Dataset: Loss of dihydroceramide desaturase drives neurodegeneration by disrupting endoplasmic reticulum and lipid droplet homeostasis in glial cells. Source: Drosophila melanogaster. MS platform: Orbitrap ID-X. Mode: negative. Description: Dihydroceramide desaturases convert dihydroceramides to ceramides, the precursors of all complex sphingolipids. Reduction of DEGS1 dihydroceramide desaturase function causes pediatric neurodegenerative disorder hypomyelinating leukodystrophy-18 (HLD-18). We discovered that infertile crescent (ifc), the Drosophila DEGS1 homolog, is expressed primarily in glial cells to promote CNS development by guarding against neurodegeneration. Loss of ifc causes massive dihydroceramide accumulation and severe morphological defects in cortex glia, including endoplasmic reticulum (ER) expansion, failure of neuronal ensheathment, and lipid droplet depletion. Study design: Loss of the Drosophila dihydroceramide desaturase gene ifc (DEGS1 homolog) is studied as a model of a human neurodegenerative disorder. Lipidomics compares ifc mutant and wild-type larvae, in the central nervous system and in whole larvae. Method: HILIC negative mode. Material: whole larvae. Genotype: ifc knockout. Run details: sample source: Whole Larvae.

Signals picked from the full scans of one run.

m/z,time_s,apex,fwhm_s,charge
78.959,402,1.1e6,4,-
96.970,402,4.0e6,2,-
115.004,403,7.3e5,2,-
275.022,403,5.1e5,5,1
537.065,403,2.3e5,6,1
161.045,404,3.6e5,6,1
133.014,405,1.6e7,2,1
439.086,405,1.8e6,5,1
606.075,405,4.6e5,6,1
347.039,405,2.6e5,6,1
115.004,405,1.1e6,3,1
781.204,405,6.0e5,6,1
96.970,406,1.6e6,3,-
133.014,406,1.5e7,9,1
115.004,408,9.9e5,8,-
475.131,408,6.4e5,7,1
341.096,408,2.2e5,11,1
202.070,408,2.1e5,6,-
384.114,408,1.5e6,9,1
114.056,408,2.0e5,2,-
94.981,409,4.5e5,2,-
341.108,409,3.6e7,10,1
683.226,409,7.5e6,8,1
401.130,409,1.5e6,10,1
202.079,409,5.1e5,11,-
202.071,409,3.7e5,6,-
745.227,409,3.2e5,4,1
202.084,410,3.6e5,10,-
202.086,411,2.3e5,10,-
94.981,412,4.3e5,13,-
824.246,413,8.3e5,5,1
483.132,413,2.4e5,6,1
482.129,415,1.9e6,7,-
333.059,415,3.1e5,8,-
133.014,416,3.0e6,8,-
140.012,416,2.5e6,9,1
202.079,416,4.9e5,15,-
88.040,416,2.3e5,6,-
96.970,421,3.4e5,9,-
78.959,422,2.2e5,5,-
93.009,422,3.8e5,20,-
96.970,422,2.9e5,3,-
94.981,423,3.4e5,2,-
426.022,424,7.1e5,8,1
94.981,429,3.3e5,2,-
93.010,432,3.4e5,3,-
93.009,436,3.6e5,5,-
259.023,437,2.0e6,10,1
289.033,437,5.5e5,9,1
93.009,438,3.8e5,9,-
94.981,438,3.0e5,2,-
173.009,440,4.7e5,10,1
93.010,441,3.5e5,3,-
266.088,441,6.5e5,4,1
161.046,442,3.9e5,17,1
94.981,443,3.0e5,3,-
503.162,444,2.9e5,9,1
94.981,444,3.0e5,3,-
94.981,446,3.1e5,6,-
362.050,449,2.6e5,7,1
93.010,453,2.9e5,3,-
341.108,455,8.7e5,2,1
133.014,455,6.4e5,2,1
96.970,455,3.3e5,2,-
260.026,457,3.5e5,4,-
96.970,459,3.0e5,7,-
259.023,459,7.5e6,6,1
519.053,459,5.2e5,5,-
94.981,459,3.4e5,17,-
503.163,459,2.4e5,5,1
202.084,460,2.4e5,2,-
260.033,460,9.1e6,2,-
202.079,460,5.8e5,4,-
202.086,460,2.7e5,2,-
520.064,461,7.9e5,4,-
93.009,461,4.1e5,17,-
202.085,461,2.9e5,3,-
88.040,461,2.2e5,2,-
128.035,461,2.2e5,7,-
178.051,461,2.0e5,69,1
202.071,461,2.2e5,4,-
129.513,461,2.6e5,2,-
260.033,462,1.1e7,7,1
180.067,462,7.4e5,7,1
78.959,463,6.4e5,6,-
129.513,463,3.2e5,5,-
521.074,464,1.1e6,7,-
96.960,466,4.2e5,3,-
94.981,468,2.9e5,6,-
205.035,468,2.6e5,3,1
96.960,468,8.4e5,2,-
96.960,470,1.1e6,2,-
96.960,471,1.2e6,5,-
94.981,474,2.5e5,4,-
93.009,475,3.4e5,10,-
421.075,475,2.8e5,6,1
96.960,476,8.9e5,6,-
94.981,479,2.7e5,8,-
96.960,480,3.0e5,4,-
93.009,485,3.3e5,5,-
94.981,488,2.6e5,7,-
191.020,491,2.9e6,3,-
94.981,491,2.3e5,4,-
94.981,492,2.4e5,5,-
93.010,493,3.2e5,5,-
93.010,494,3.1e5,3,-
191.020,496,8.6e6,10,1
212.989,496,2.5e5,8,1
111.009,497,7.3e5,8,1
93.010,497,3.1e5,4,-
94.981,497,2.5e5,10,-
175.025,500,2.3e5,8,1
93.010,501,3.1e5,8,-
174.957,501,8.2e5,7,-
156.946,501,5.8e5,7,-
93.010,504,2.6e5,3,-
111.009,504,3.3e5,8,-
174.957,505,8.7e5,3,-
156.946,505,6.3e5,3,-
94.981,505,2.1e5,12,-
156.946,507,6.5e5,28,-
93.010,508,2.8e5,3,-
174.957,512,8.9e5,73,-
93.010,517,2.7e5,4,-
133.014,520,3.2e5,2,-
341.108,520,2.9e5,4,1
94.981,522,2.2e5,15,-
341.108,529,1.0e6,2,1
202.079,529,2.3e5,2,-
260.033,529,2.1e5,2,-
133.014,530,4.3e5,2,-
93.009,530,4.0e5,9,-
93.010,534,2.8e5,3,-
93.010,541,2.9e5,2,-
156.946,543,4.5e5,28,-
93.009,543,3.0e5,11,-
94.981,544,2.0e5,12,-
93.010,545,3.1e5,2,-
307.151,545,2.0e5,12,1
93.009,559,2.9e5,9,-
93.010,560,2.9e5,3,-
93.009,564,2.9e5,5,-
93.010,569,2.9e5,3,-
93.009,573,2.9e5,6,-
156.946,581,3.3e5,3,-
93.009,583,2.9e5,5,-
93.009,586,2.9e5,6,-
93.009,588,2.9e5,5,-
93.009,591,2.7e5,3,-
341.108,596,7.6e5,2,1
133.014,596,5.7e5,2,-
191.020,596,5.7e5,4,1
93.009,596,5.2e5,9,1
156.946,596,4.5e5,41,-
94.981,596,2.3e5,11,-
96.970,596,2.2e5,2,-
341.108,602,2.0e5,2,-
93.009,608,3.0e5,2,-
93.010,608,2.8e5,3,-
93.010,613,2.9e5,5,-
93.010,619,2.9e5,3,-
93.009,622,3.0e5,5,-
93.009,627,3.1e5,3,-
93.010,629,2.8e5,3,-
93.009,630,3.1e5,6,-
156.946,634,2.7e5,6,-
145.098,638,4.7e5,10,-
156.946,640,2.6e5,16,-
93.009,643,2.9e5,11,-
173.104,646,7.3e5,3,-
131.083,646,3.2e5,3,-
93.009,652,2.6e5,2,1
173.104,652,1.9e6,7,1
131.083,652,7.7e5,7,1
93.009,652,2.8e5,11,1
131.083,654,7.4e5,5,1
156.946,657,2.5e5,7,-
131.083,658,4.7e5,2,-
131.083,660,3.8e5,4,-
93.010,660,2.6e5,4,-
156.946,665,2.5e5,8,-
93.009,666,2.8e5,8,-
93.009,669,3.0e5,3,-
93.009,671,2.8e5,3,-
93.010,675,2.9e5,4,-
174.957,677,3.5e5,60,-
93.009,683,3.0e5,8,-
156.946,693,2.3e5,4,-
93.009,693,3.0e5,3,-
93.009,696,3.3e5,2,-
156.946,698,2.3e5,4,-
93.009,703,3.2e5,5,-
100.986,712,2.8e5,6,-
122.968,715,3.5e5,2,-
144.975,715,2.2e5,5,-
100.986,717,7.0e5,4,-
228.932,717,5.8e5,3,-
162.960,722,1.0e6,12,1
122.968,722,9.4e5,8,1
334.896,722,6.0e5,7,1
294.903,722,5.7e5,9,1
400.867,722,4.5e5,6,1
268.925,722,4.0e5,10,1
204.971,722,2.6e5,11,1
164.978,722,2.2e5,13,1
166.957,722,1.3e6,14,1
100.986,722,1.3e6,6,-
228.932,722,1.3e6,10,1
188.939,722,1.2e6,12,1
94.981,722,2.1e5,20,-
204.913,723,2.4e5,2,-
100.986,724,1.2e6,2,-
116.960,724,3.1e5,3,-
144.975,725,4.9e5,17,1
100.986,725,1.1e6,2,-
416.842,726,2.1e5,5,1
310.877,726,4.0e5,8,1
350.869,726,2.6e5,7,1
100.986,727,1.1e6,6,-
204.913,728,7.0e5,11,-
244.906,728,6.6e5,11,-
182.931,728,5.7e5,6,-
116.960,729,8.1e5,3,-
178.934,729,2.6e5,5,1
182.931,732,6.4e5,4,1
178.934,732,2.3e5,4,-
100.986,732,6.9e5,5,-
326.851,732,2.6e5,10,1
160.949,733,6.3e5,17,1
260.880,733,4.1e5,12,1
138.941,733,3.5e5,17,-
220.887,734,5.3e5,9,1
144.976,734,2.6e5,3,-
116.960,735,1.1e6,6,-
122.968,735,2.5e5,6,-
204.913,736,3.6e5,5,-
116.960,737,1.1e6,4,1
100.986,739,3.1e5,4,-
116.960,740,8.7e5,6,-
100.986,742,2.4e5,3,-
100.986,742,2.3e5,2,-
100.986,744,2.0e5,9,-
116.960,745,4.6e5,4,-
93.009,750,2.4e5,10,-
93.010,751,2.4e5,4,-
93.009,753,2.6e5,3,-
93.009,759,2.7e5,11,-
93.009,765,2.8e5,5,-
93.009,769,2.8e5,4,-
93.010,772,2.9e5,3,-
93.009,778,3.0e5,8,-
93.010,794,3.0e5,3,1
156.946,795,2.1e5,18,-
93.009,795,3.1e5,12,1
93.010,798,2.8e5,4,-
93.009,806,3.1e5,6,-
93.009,809,2.9e5,4,-
156.946,809,2.0e5,8,-
156.946,814,2.0e5,4,-
156.946,823,2.1e5,5,-
93.009,827,2.8e5,12,-
156.946,830,2.3e5,8,-
93.009,836,2.7e5,4,-
156.946,840,2.3e5,10,-
93.009,844,2.4e5,7,-
156.946,844,2.3e5,7,-
93.009,845,2.4e5,5,-
93.010,853,2.1e5,4,-
156.946,858,2.0e5,3,-
93.010,872,2.6e5,3,1
93.009,876,2.8e5,8,-
93.009,884,2.9e5,10,1
93.009,891,3.0e5,3,-
93.009,895,3.2e5,6,-
93.010,909,3.1e5,3,-
93.009,910,3.3e5,14,-
93.010,912,3.1e5,3,-
93.009,913,3.2e5,3,-
93.009,921,3.3e5,8,-
93.009,924,3.1e5,4,-
93.009,931,3.0e5,3,-
93.009,936,3.1e5,3,-
93.009,942,3.2e5,3,-
93.010,947,3.2e5,3,-
93.009,948,3.3e5,3,-
